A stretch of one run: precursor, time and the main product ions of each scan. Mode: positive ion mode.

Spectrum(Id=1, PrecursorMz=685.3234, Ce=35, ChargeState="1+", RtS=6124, data=[(237.135,23),(326.880,81),(337.190,36),(374.328,58),(419.257,63),(477.176,100),(527.675,74),(668.314,62)])

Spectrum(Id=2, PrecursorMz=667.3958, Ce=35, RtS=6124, data=[(190.980,63),(191.918,21),(193.053,43),(207.047,40),(208.072,28),(208.982,57),(219.006,61),(220.008,30),(220.931,92),(221.970,23),(222.962,49),(234.934,100),(236.059,52),(237.049,64),(251.085,98),(252.261,87),(253.028,88),(263.000,85),(264.118,52),(265.064,96),(266.055,20),(278.947,60),(279.907,29),(281.090,21),(294.855,28),(296.056,25),(297.003,40),(307.264,22),(308.112,23),(309.033,31),(322.970,84),(323.972,36),(324.958,51),(367.142,40),(368.105,23),(558.980,30)])

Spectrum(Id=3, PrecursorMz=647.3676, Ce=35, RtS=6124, data=[(423.111,89),(449.006,18),(479.233,14),(518.714,22),(527.739,33),(535.286,50),(545.185,23),(591.138,100),(593.824,21),(603.712,23),(628.790,17)])

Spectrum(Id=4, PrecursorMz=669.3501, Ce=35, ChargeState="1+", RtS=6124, data=[(669.368,100)])

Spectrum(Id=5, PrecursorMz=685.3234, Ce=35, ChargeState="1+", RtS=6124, data=[(212.944,96),(376.948,67),(418.790,47),(478.406,67),(613.268,57),(651.541,100),(669.246,81)])

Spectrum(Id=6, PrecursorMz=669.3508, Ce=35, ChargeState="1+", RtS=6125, data=[(407.287,100)])

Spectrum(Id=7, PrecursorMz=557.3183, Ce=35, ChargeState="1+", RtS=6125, data=[(163.004,16),(235.208,10),(263.232,10),(282.948,13),(347.111,10),(367.061,13),(377.433,33),(431.399,15),(438.147,13),(471.359,22),(483.067,14),(499.533,29),(521.578,6),(538.747,100),(539.670,36)])

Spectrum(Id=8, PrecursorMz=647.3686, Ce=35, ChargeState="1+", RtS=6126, data=[(345.978,66),(367.006,37),(403.390,31),(436.721,100),(590.992,93),(628.885,91)])

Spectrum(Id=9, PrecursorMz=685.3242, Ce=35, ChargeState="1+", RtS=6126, data=[(243.100,11),(278.118,26),(299.351,30),(323.261,27),(326.119,21),(434.863,23),(461.338,20),(534.717,15),(565.156,24),(572.269,33),(613.311,29),(625.701,20),(669.403,100)])

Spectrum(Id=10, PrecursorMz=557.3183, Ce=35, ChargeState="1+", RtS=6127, data=[(173.159,31),(234.994,36),(280.993,23),(292.269,17),(327.071,36),(367.241,49),(391.008,83),(393.296,68),(429.460,13),(457.417,63),(459.399,100),(485.184,34),(497.719,62),(499.177,70),(511.295,47),(527.871,41),(538.423,91)])

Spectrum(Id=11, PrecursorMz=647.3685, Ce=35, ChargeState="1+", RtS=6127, data=[(479.305,51),(535.160,100),(559.478,77)])

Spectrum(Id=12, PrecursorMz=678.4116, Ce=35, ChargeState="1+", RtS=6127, data=[(191.040,19),(207.107,75),(218.976,45),(221.139,76),(234.973,56),(237.166,6),(251.054,100),(261.020,10),(262.984,93),(265.166,8),(278.849,13),(295.059,17),(306.965,13),(309.046,9),(321.120,7),(323.085,23),(324.989,5),(332.771,6),(350.962,11),(604.651,5),(618.487,5),(636.818,5),(659.616,5)])

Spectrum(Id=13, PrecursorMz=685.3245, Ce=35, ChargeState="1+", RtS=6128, data=[(194.778,21),(252.223,20),(309.351,18),(329.053,18),(350.878,12),(415.363,8),(436.732,22),(439.135,21),(459.358,8),(476.881,29),(488.476,18),(504.554,11),(522.644,9),(643.573,9),(645.626,12),(668.065,10),(669.274,100)])

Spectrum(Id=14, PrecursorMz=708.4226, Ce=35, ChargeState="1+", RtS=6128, data=[(206.850,9),(219.003,22),(221.060,10),(234.949,28),(251.102,20),(259.121,5),(263.163,28),(265.040,18),(278.957,11),(295.126,12),(307.091,5),(310.994,8),(322.942,15),(349.136,4),(350.873,16),(366.816,5),(394.722,4),(453.145,24),(454.140,27),(468.805,7),(495.420,100),(496.301,22),(595.723,6),(600.525,16),(602.393,4),(633.470,8),(690.518,18)])

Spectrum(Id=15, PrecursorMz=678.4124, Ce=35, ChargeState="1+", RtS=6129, data=[(191.031,13),(207.073,35),(218.971,47),(221.065,23),(235.014,38),(251.066,60),(261.127,7),(263.092,100),(264.831,17),(275.287,5),(279.011,9),(295.080,13),(322.782,15),(338.881,6),(351.203,4),(367.061,7),(394.478,5),(419.269,5),(556.812,11),(646.431,4)])

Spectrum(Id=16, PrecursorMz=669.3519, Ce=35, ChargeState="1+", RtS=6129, data=[(191.039,7),(209.047,7),(210.127,4),(240.249,5),(257.233,5),(303.278,5),(319.307,8),(321.269,5),(326.041,11),(365.222,9),(375.102,5),(389.394,20),(391.421,5),(407.260,100),(408.341,17),(409.366,23),(413.250,4),(482.072,4),(506.182,4),(507.208,9),(510.209,8),(522.429,12),(524.320,23),(525.639,6),(550.421,9),(551.886,6),(560.957,8),(568.489,12),(582.524,4),(594.275,6),(596.557,5),(612.617,23),(613.557,10),(621.443,6),(639.909,6),(653.657,8)])

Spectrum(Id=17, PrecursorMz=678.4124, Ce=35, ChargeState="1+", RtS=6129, data=[(190.994,31),(192.180,5),(202.865,7),(205.214,8),(206.979,67),(208.021,11),(219.033,81),(219.983,17),(221.059,77),(222.107,13),(234.974,81),(237.101,6),(250.974,90),(252.100,22),(261.115,5),(263.000,100),(264.152,23),(265.072,14),(266.054,7),(278.926,28),(279.905,13),(294.927,29),(295.985,10),(306.960,23),(309.034,16),(322.308,10),(322.935,19),(350.928,13),(367.143,8),(394.836,5),(660.829,8),(661.691,10)])

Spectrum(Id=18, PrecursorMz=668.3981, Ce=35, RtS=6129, data=[(191.010,68),(191.900,29),(192.938,27),(210.268,36),(218.930,26),(220.073,38),(221.072,34),(222.037,29),(223.073,30),(234.812,70),(235.944,32),(236.957,41),(239.177,18),(253.174,47),(254.070,100),(255.219,20),(263.271,31),(264.305,58),(265.058,64),(266.108,35),(267.979,19),(278.951,26),(280.017,46),(281.195,24),(297.057,34),(309.213,24),(310.142,23),(311.123,23),(353.016,25),(368.255,23),(407.391,99),(429.090,21),(559.970,36),(567.392,22),(593.481,24),(611.458,20)])

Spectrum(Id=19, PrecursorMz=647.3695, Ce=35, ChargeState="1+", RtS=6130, data=[(338.972,11),(363.264,10),(423.244,49),(479.421,13),(480.274,7),(521.285,15),(535.408,17),(590.815,17),(592.041,100),(603.356,9),(612.644,39),(629.305,10),(629.936,16)])

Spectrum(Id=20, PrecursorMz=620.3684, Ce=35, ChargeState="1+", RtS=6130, data=[(176.902,6),(190.961,31),(203.158,4),(206.936,56),(219.075,35),(221.062,16),(235.022,41),(237.029,5),(250.987,100),(263.084,53),(278.927,26),(295.007,17),(307.084,12),(309.071,5),(321.021,7),(323.159,19),(350.936,14),(512.952,9)])

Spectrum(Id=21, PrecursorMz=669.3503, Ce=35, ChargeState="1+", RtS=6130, data=[(208.052,7),(214.060,8),(222.849,12),(224.922,8),(309.224,8),(363.405,22),(367.045,7),(378.147,8),(407.259,100),(408.493,66),(409.312,7),(466.350,7),(480.526,9),(503.427,15),(504.139,8),(507.349,11),(508.414,13),(530.683,9),(545.414,11),(551.420,20),(566.230,35),(569.163,39),(570.630,23),(582.263,14),(594.897,10),(595.529,7),(603.594,14),(610.093,11),(612.113,21),(613.553,22),(619.476,12),(625.546,8),(627.953,10),(637.544,9),(641.596,8),(653.668,32)])

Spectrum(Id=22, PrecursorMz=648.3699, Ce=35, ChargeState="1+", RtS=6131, data=[(366.726,73),(368.313,56),(403.344,11),(423.331,19),(480.402,47),(496.443,17),(579.260,43),(588.754,11),(591.468,27),(592.536,100),(620.800,13),(629.870,32)])

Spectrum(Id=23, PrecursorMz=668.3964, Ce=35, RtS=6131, data=[(193.094,18),(207.198,30),(207.997,19),(210.112,17),(220.982,41),(221.924,31),(223.041,21),(234.999,42),(236.056,33),(237.041,30),(237.806,25),(252.113,68),(253.131,60),(254.217,30),(263.151,37),(263.988,30),(265.006,47),(266.068,33),(267.270,26),(281.084,22),(295.959,30),(297.281,26),(312.291,31),(323.130,38),(324.969,29),(353.003,17),(354.299,28),(368.769,19),(370.119,18),(389.217,22),(407.145,100),(479.288,23),(549.317,30),(559.656,19),(649.804,21),(650.607,24)])

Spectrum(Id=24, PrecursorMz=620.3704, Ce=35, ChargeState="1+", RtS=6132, data=[(177.027,7),(191.061,49),(203.070,5),(207.083,58),(219.049,53),(221.025,15),(235.009,44),(237.112,4),(251.013,100),(263.118,62),(265.024,6),(278.922,30),(294.786,20),(306.830,16),(321.114,5),(323.041,24),(350.781,15),(394.785,5),(512.758,20)])

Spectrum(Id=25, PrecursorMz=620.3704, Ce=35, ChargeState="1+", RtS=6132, data=[(177.068,7),(178.028,7),(190.979,65),(192.006,19),(203.047,5),(206.974,63),(208.037,38),(218.967,35),(219.999,23),(221.040,13),(222.065,11),(234.908,50),(236.022,19),(237.153,7),(251.022,100),(252.069,64),(263.022,62),(264.040,50),(278.893,30),(279.992,18),(295.044,19),(296.017,10),(306.902,13),(308.026,11),(323.179,31),(324.110,13),(350.717,11),(352.037,12),(513.170,13),(514.060,14)])

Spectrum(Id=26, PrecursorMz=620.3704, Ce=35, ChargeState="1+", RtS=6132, data=[(191.024,67),(192.079,9),(192.902,19),(207.059,32),(207.898,32),(209.128,72),(218.866,33),(220.067,25),(220.986,60),(223.139,24),(234.947,46),(235.809,8),(237.105,23),(251.099,94),(252.102,65),(253.100,100),(263.099,51),(264.138,15),(265.080,89),(279.022,69),(280.109,12),(281.112,11),(294.884,7),(296.211,6),(296.895,16),(307.235,7),(321.119,8),(322.925,45),(323.914,14),(325.148,22),(351.792,11),(472.313,10),(513.400,10),(514.675,30),(534.644,9),(604.093,7)])

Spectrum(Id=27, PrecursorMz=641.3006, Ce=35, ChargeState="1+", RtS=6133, data=[(190.049,13),(217.918,13),(283.279,100),(291.092,11),(311.807,28),(313.207,9),(327.309,9),(370.071,12),(372.396,18),(389.398,19),(390.344,39),(397.386,11),(426.072,15),(433.226,8),(451.992,30),(463.680,9),(474.532,27),(480.114,15),(523.718,14),(524.619,17),(534.573,63),(560.174,9),(565.469,27),(567.457,10),(568.228,29),(573.629,28),(580.360,23),(583.374,39),(594.608,39),(595.316,30),(596.666,31),(605.636,11),(612.283,34),(622.502,78),(623.381,55),(624.750,22)])

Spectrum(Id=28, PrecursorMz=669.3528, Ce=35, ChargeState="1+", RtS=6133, data=[(221.127,19),(255.022,14),(275.289,24),(309.145,26),(319.193,20),(320.385,21),(337.154,23),(339.311,20),(363.278,32),(389.348,39),(390.222,18),(391.342,21),(393.118,14),(399.325,20),(407.416,99),(408.405,62),(409.386,26),(419.459,26),(485.719,26),(525.386,31),(538.733,20),(550.404,15),(568.142,56),(594.427,36),(595.391,16),(596.187,20),(597.129,25),(609.912,26),(611.489,60),(612.558,45),(613.543,100),(614.474,16),(625.115,21),(635.412,22),(639.384,41),(653.220,37)])

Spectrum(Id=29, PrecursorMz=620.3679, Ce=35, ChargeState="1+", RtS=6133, data=[(174.927,4),(176.938,7),(191.056,44),(207.097,61),(218.991,39),(221.110,15),(235.010,40),(251.081,100),(263.116,63),(278.893,32),(294.909,23),(307.112,11),(322.998,23),(350.878,14),(512.886,18)])

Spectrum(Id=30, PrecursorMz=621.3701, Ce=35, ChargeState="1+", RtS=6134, data=[(177.042,9),(190.977,63),(192.016,21),(206.987,50),(208.021,34),(219.072,33),(220.003,33),(221.030,15),(222.014,5),(234.933,71),(236.028,24),(237.028,4),(251.030,100),(252.148,65),(262.988,60),(263.971,51),(279.000,26),(280.133,11),(294.954,22),(295.972,14),(306.993,17),(308.020,11),(323.260,25),(324.144,13),(340.100,7),(351.698,16),(366.275,5),(369.921,5),(422.859,5),(512.750,9),(513.820,19)])

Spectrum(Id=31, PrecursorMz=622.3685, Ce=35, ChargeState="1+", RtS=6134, data=[(178.989,7),(190.951,53),(191.991,9),(192.994,21),(207.076,57),(208.030,25),(208.963,52),(219.009,40),(220.034,29),(220.966,41),(223.161,11),(234.960,51),(235.915,21),(237.146,31),(239.183,9),(250.985,100),(252.211,78),(253.050,96),(263.066,47),(264.284,27),(265.148,63),(279.080,49),(281.084,11),(294.827,9),(296.983,28),(307.071,11),(322.221,13),(323.083,28),(324.086,12),(324.945,19),(341.041,12),(350.842,17),(352.954,15),(513.568,9),(514.282,12),(515.103,20)])

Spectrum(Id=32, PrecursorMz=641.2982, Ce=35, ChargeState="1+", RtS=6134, data=[(233.290,40),(283.243,58),(292.785,18),(309.962,21),(311.246,20),(326.843,11),(343.383,13),(365.335,14),(366.853,17),(371.398,32),(381.195,16),(390.346,12),(409.185,19),(412.116,28),(417.984,29),(421.132,16),(450.971,26),(460.354,13),(461.070,22),(475.364,16),(482.325,15),(489.338,55),(491.355,10),(509.377,39),(524.386,16),(541.180,46),(551.232,21),(554.862,32),(581.856,18),(583.599,30),(593.084,10),(598.426,41),(604.678,71),(605.605,32),(622.575,70),(623.305,100)])

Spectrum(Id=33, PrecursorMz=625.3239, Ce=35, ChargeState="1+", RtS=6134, data=[(191.108,10),(251.133,10),(253.010,12),(254.094,7),(255.022,9),(266.049,10),(291.272,7),(319.110,7),(323.340,18),(363.294,30),(373.197,100),(391.203,19),(516.624,9),(523.395,18),(551.212,9),(565.987,9),(567.396,16),(606.696,9)])

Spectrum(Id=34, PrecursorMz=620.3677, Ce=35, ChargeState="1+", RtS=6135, data=[(179.174,10),(190.916,45),(192.027,21),(193.069,30),(207.132,54),(208.108,42),(208.995,68),(219.094,39),(219.989,17),(221.040,47),(223.021,17),(234.919,58),(235.935,24),(236.973,27),(238.986,14),(251.048,70),(252.074,61),(253.098,100),(262.990,42),(263.983,36),(265.074,50),(279.004,34),(280.085,25),(294.917,12),(297.013,22),(306.885,10),(309.207,10),(323.069,44),(324.140,21),(324.996,10),(351.006,12),(352.193,10),(352.923,11),(513.307,10),(514.515,31),(515.252,16)])

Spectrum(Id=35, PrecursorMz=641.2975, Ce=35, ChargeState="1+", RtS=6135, data=[(282.212,31),(283.205,100),(314.272,16),(319.281,8),(336.362,19),(345.277,19),(370.453,19),(374.273,26),(390.447,14),(395.273,12),(407.037,37),(427.805,15),(481.441,21),(499.230,9),(554.198,7),(563.323,44),(565.811,10),(566.546,8),(579.238,35),(591.408,27),(594.798,32),(599.511,44),(605.765,41),(609.589,39),(612.581,13),(622.425,37),(623.191,11),(623.833,12)])

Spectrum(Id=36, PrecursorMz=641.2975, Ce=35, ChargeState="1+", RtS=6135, data=[(335.716,70),(390.233,63),(449.719,64),(564.221,47),(592.569,21),(597.226,34),(605.219,54),(607.956,49),(623.355,100),(624.303,37)])

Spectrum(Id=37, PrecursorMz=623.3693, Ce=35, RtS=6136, data=[(191.095,28),(191.861,36),(192.993,28),(206.988,47),(208.082,37),(209.084,59),(209.983,34),(218.955,13),(220.098,31),(221.143,44),(222.053,18),(223.118,13),(235.091,32),(236.118,27),(237.101,26),(238.150,13),(250.964,46),(252.075,83),(253.058,100),(254.021,46),(263.195,32),(263.968,49),(265.029,78),(266.123,33),(278.995,25),(280.101,26),(295.953,12),(296.991,12),(298.071,15),(308.091,12),(322.870,21),(323.993,22),(326.196,11),(513.574,13),(515.840,24),(563.359,18)])

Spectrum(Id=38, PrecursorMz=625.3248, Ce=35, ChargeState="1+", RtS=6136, data=[(211.230,31),(236.017,60),(237.135,71),(240.035,41),(252.968,84),(255.081,55),(266.057,43),(280.178,46),(300.905,41),(323.157,34),(354.982,58),(363.235,100),(373.440,73),(413.986,29),(479.484,41),(523.248,66),(566.832,41),(575.475,32),(606.996,59)])

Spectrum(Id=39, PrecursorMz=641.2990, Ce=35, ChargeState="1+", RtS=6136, data=[(256.221,23),(282.823,55),(409.026,45),(427.141,34),(434.460,15),(480.318,18),(482.653,44),(623.460,100)])

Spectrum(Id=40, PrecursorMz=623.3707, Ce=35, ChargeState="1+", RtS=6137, data=[(190.961,45),(192.005,24),(192.980,38),(207.111,30),(207.925,19),(208.973,59),(210.009,20),(219.233,14),(220.093,16),(221.041,51),(221.845,24),(223.175,30),(234.920,52),(235.906,24),(237.014,26),(251.141,42),(252.143,59),(253.083,100),(254.105,42),(262.939,15),(264.093,42),(265.040,58),(266.081,32),(279.045,37),(279.942,26),(280.973,15),(297.796,14),(309.016,13),(309.992,13),(323.033,30),(323.988,18),(324.952,28),(351.276,18),(353.046,15),(515.059,18),(516.110,17)])

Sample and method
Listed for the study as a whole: Petroselinum crispum, blank sample
MS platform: LTQ-FT (Thermo Fisher Scientific)
This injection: organism: Petroselinum crispum; treatment: greenhouse grown; cultivar: Paramount
Project: LC-MS analysis of parsley
